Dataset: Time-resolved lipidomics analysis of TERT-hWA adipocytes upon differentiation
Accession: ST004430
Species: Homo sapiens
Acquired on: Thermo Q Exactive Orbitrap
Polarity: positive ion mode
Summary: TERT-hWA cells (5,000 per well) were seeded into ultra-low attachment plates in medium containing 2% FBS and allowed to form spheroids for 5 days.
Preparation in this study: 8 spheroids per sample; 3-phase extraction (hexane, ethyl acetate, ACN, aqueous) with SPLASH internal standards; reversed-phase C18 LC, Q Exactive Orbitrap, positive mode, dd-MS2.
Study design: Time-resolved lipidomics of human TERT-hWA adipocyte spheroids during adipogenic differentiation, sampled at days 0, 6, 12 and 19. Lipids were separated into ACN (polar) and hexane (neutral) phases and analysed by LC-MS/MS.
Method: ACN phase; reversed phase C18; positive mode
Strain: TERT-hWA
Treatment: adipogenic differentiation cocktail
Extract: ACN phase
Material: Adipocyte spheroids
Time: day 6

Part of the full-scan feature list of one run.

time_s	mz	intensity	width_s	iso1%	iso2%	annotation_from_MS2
780	788.6171	1.5e6	41	52	14	PC 36:1, C44H86NO8P [M+H]+
788	548.5046	1.4e7	19	39	8	C35H66NO3+
788	569.4337	5.7e6	21	39	9
788	475.4152	4.5e5	19	34	-
788	562.5203	2.1e5	19	39	-
788	531.4780	2.0e5	16	43	-
791	576.5356	4.6e6	21	43	9
791	553.4597	1.9e6	21	40	8
796	758.2223	8.3e6	16	71	56
804	452.3225	4.1e5	1904	-	-
809	565.5675	6.3e6	19	40	8
809	587.5492	3.7e6	19	41	8
809	610.6253	2.1e6	19	43	9
809	603.5231	3.1e5	16	39	-
809	643.5279	2.6e5	19	41	-
809	638.5725	1.9e5	16	42	-
812	666.6879	3.5e5	19	55	-
814	818.1893	1.8e5	21	82	69
817	617.5123	1.5e5	16	46	-
830	698.2558	6.9e6	13	68	52
830	726.2869	2.1e5	13	72	49
849	813.6853	4.3e5	62	54	-	SM 42:2;O2, C47H93N2O6P [M+H]+
863	832.2414	2.3e6	13	81	66
865	647.4594	4.0e6	16	47	11
884	787.6694	2.1e5	40	49	-
900	772.2745	2.8e6	16	73	57
903	593.5987	1.1e6	24	40	10
903	615.5806	7.0e5	24	43	9
903	638.6566	3.4e5	24	46	-
922	906.2602	5.7e5	16	85	72
962	846.2935	5.3e5	13	81	68
972	815.7011	2.3e5	59	49	-	SM 42:1;O2, C47H95N2O6P [M+H]+
978	980.2791	2.1e5	13	91	86
1028	1054.2988	1.6e5	13	99	93
1098	351.0996	2.7e5	939	-	-
1122	760.8228	2.0e5	909	-	-
1130	359.2407	1.8e5	831	-	-
1156	556.8606	4.3e5	960	-	-
1180	705.5832	1.8e5	21	53	-
1185	566.8894	6.3e5	947	-	-
1225	634.8768	4.4e5	885	-	-
1228	498.9019	9.5e5	960	-	-
1228	770.8516	2.0e5	875	-	-
1231	317.1152	2.2e5	912	-	-
1233	430.9143	1.4e6	958	-	-
1233	702.8642	3.2e5	912	-	-
1236	624.8480	3.2e5	950	-	-
1236	905.7569	1.6e5	21	62	-
1236	900.8024	1.6e5	19	67	-
1244	879.7417	2.6e5	19	63	-
1246	874.7863	2.6e5	21	58	-
1289	907.7734	2.8e5	21	54	-
1292	902.8177	2.5e5	24	73	30
1300	876.8020	2.4e5	21	65	-
1300	881.7571	2.4e5	19	62	-
1353	692.8355	2.6e5	947	-	-
1361	515.8923	1.8e5	915	-	-
1403	490.8699	1.9e5	955	-	-
1606	314.2692	2.0e5	1066	-	-
1616	354.2854	4.1e5	893	-	-
1619	439.3829	1.7e5	983	-	-
1622	548.5045	3.6e6	526	-	-	C35H66NO3+
1624	363.1719	1.9e5	847	-	-
1624	285.1312	1.6e5	699	-	-
1627	393.2896	2.2e5	300	-	-
1627	475.4154	1.8e5	406	-	-
1630	550.5111	2.8e5	470	-	-
1632	492.4419	1.6e5	369	-	-
1638	372.3196	2.2e5	595	-	-
1638	562.3663	2.0e5	714	-	-
1640	549.5079	1.4e6	526	-	-
1640	403.2331	1.8e5	720	-	-
1643	313.1928	5.5e5	829	-	-
1646	371.3159	7.7e5	794	-	-	C22H43O4+
1648	329.0053	2.8e6	879	-	-
1648	420.3195	1.7e5	473	-	-
1651	277.1286	5.8e5	890	-	-	C12H21O7+
1651	328.0117	3.2e5	791	-	-
1651	262.9129	2.0e5	294	-	-
1651	330.9002	1.9e5	374	-	-
1651	450.3583	1.6e5	584	-	-
1651	314.1962	1.5e5	688	-	-
1653	391.2846	8.9e6	797	27	-
1653	313.1436	3.2e6	893	-	-	C19H20O4 [M+H]+
1653	251.1856	6.4e5	1227	-	-	C12H27O5+
1653	331.2027	2.6e5	608	-	-
1653	294.1550	2.1e5	845	-	-
1656	327.0783	1.3e6	810	-	-
1656	369.1253	7.1e5	789	-	-	C21H22O4P+
1659	414.3133	1.6e5	534	-	-
1664	419.3160	5.9e5	701	-	-	C26H43O4+
1664	283.2634	4.9e5	1370	-	-	C18H35O2+
1664	255.2321	2.0e5	949	-	-
1664	279.2321	1.6e5	834	-	-
1667	545.3399	3.7e5	606	-	-
1669	314.1470	7.0e5	826	-	-
1669	251.0470	4.3e5	839	16	-
1669	328.0816	2.6e5	717	-	-
1669	291.2532	2.4e5	1013	-	-
1672	272.1859	2.3e5	776	-	-
1677	269.2478	1.9e5	901	-	-
1680	327.0083	2.9e6	853	-	-
1680	399.2296	3.1e5	722	-	-
1683	279.1593	7.3e6	810	18	-	C16H23O4+
1683	286.9585	1.4e6	526	-	-
1683	331.0023	9.0e5	818	-	-
1683	304.2485	7.4e5	712	-	-
1683	492.4054	5.2e5	675	35	-	C30H54NO4+
1683	526.4322	4.2e5	1273	-	-	C27H60NO8+
1683	512.4165	3.1e5	1209	-	-	C26H58NO8+
1683	265.2165	1.9e5	717	-	-
1683	584.4739	1.6e5	906	36	-
1685	361.2224	4.0e5	683	-	-	Tributyl citrate, C18H32O7 [M+H]+
1685	255.1594	3.2e5	707	-	-
1685	318.1913	2.1e5	757	-	-
1685	363.2530	2.0e5	683	-	-
1685	315.2533	1.6e5	667	-	-
1691	764.5749	2.0e5	629	-	-
1693	330.0088	3.0e5	778	-	-
1701	482.4058	5.3e5	1165	-	-	C25H56NO7+
1704	259.1907	5.1e5	933	-	-
1704	271.1460	4.2e5	712	-	-
1704	297.2424	3.2e5	1007	-	-
1704	251.0004	2.2e5	667	-	-
1707	319.2246	1.9e5	874	-	-
1709	438.3795	6.1e5	1251	-	-	C23H52NO6+
1709	378.2490	3.8e5	720	-	-
1709	308.2798	3.5e5	1257	-	-
1712	546.3435	1.5e5	582	-	-
1717	275.2584	2.8e5	911	-	-
1725	478.3898	3.0e5	691	-	-
1728	428.1992	1.6e5	725	-	-
1730	289.2739	2.7e5	810	-	-
1733	264.2536	2.5e5	707	-	-
1746	398.8879	1.7e5	425	-	-
1757	284.9614	1.4e6	528	-	-	C6H12Cl3O4P [M+H]+
1775	273.1849	3.2e5	834	-	-
1778	287.2219	4.3e5	659	-	-
1781	540.4477	2.3e5	901	-	-
1783	267.1957	3.1e5	957	18	-
1783	329.1574	1.7e5	749	-	-
1797	260.1859	1.6e5	807	-	-
1799	288.9555	4.7e5	475	-	-
1807	424.3638	3.6e5	1163	-	-
1815	570.4585	3.1e5	1163	-	-	C29H64NO9+
1834	252.9975	1.6e5	701	-	-
1836	554.4632	3.3e5	520	-	-
1836	327.1417	2.0e5	781	-	-
1847	309.2039	2.5e5	834	-	-
1847	311.1468	2.0e5	917	-	-
1855	468.3902	3.4e5	1184	-	-
1855	614.4845	2.3e5	1050	-	-
1863	466.8755	1.6e5	432	-	-
1865	272.1495	1.6e5	667	-	-
1871	253.1801	1.6e5	858	-	-
1873	269.1363	2.2e5	842	-	-
1873	369.8881	1.6e5	831	-	-
1887	412.8536	1.7e5	1176	-	-
1889	384.2080	1.5e5	1147	-	-
1892	483.4093	1.8e5	1007	-	-
1900	370.1289	1.7e5	730	-	-
1903	410.8566	2.6e5	1257	-	-
1903	342.8690	2.1e5	1165	-	-
1911	330.2195	2.8e5	1327	-	-
1913	271.1155	2.2e5	892	-	-
1916	348.9904	2.4e5	839	-	-
1919	299.1469	1.6e5	773	-	-
1921	302.1447	4.4e5	1069	-	-
1921	267.1722	4.0e5	1190	-	-
1921	313.1622	1.7e5	941	-	-
1924	478.8444	2.1e5	1297	-	-
1927	335.1255	1.2e6	1136	-	-
1927	553.4599	7.6e5	528	-	-
1929	267.1206	2.0e5	784	-	-
1932	437.8756	1.7e5	1176	-	-
1934	383.2044	7.3e5	1243	-	-
1934	393.2985	3.5e5	1302	-	-
1934	350.9873	2.4e5	815	-	-
1937	600.4687	1.9e5	925	-	-
1940	301.1413	2.4e6	1029	-	-
1942	425.2152	2.0e5	1149	24	-
1942	415.2729	1.8e5	1211	-	-
1945	556.4427	2.3e5	1101	-	-
1945	341.1574	1.5e5	805	-	-
1948	272.9416	3.7e5	435	-	-
1948	546.8319	1.8e5	276	-	-
1950	336.1289	2.7e5	1002	-	-
1950	311.9293	2.4e5	270	-	-
1950	349.0603	1.7e5	807	-	-
1953	420.8854	9.2e5	228	-	-
1953	352.8978	8.8e5	268	-	-
1953	340.9291	5.8e5	403	-	-
1953	408.9167	3.8e5	302	-	-
1953	476.9044	3.7e5	212	18	-
1953	284.9104	3.4e5	1206	-	-
1953	379.9169	3.2e5	244	-	-
1953	354.8947	2.7e5	262	-	-
1953	281.1734	1.6e5	1101	-	-
1953	261.1101	1.5e5	1149	-	-
1956	488.8731	8.7e5	157	-	-
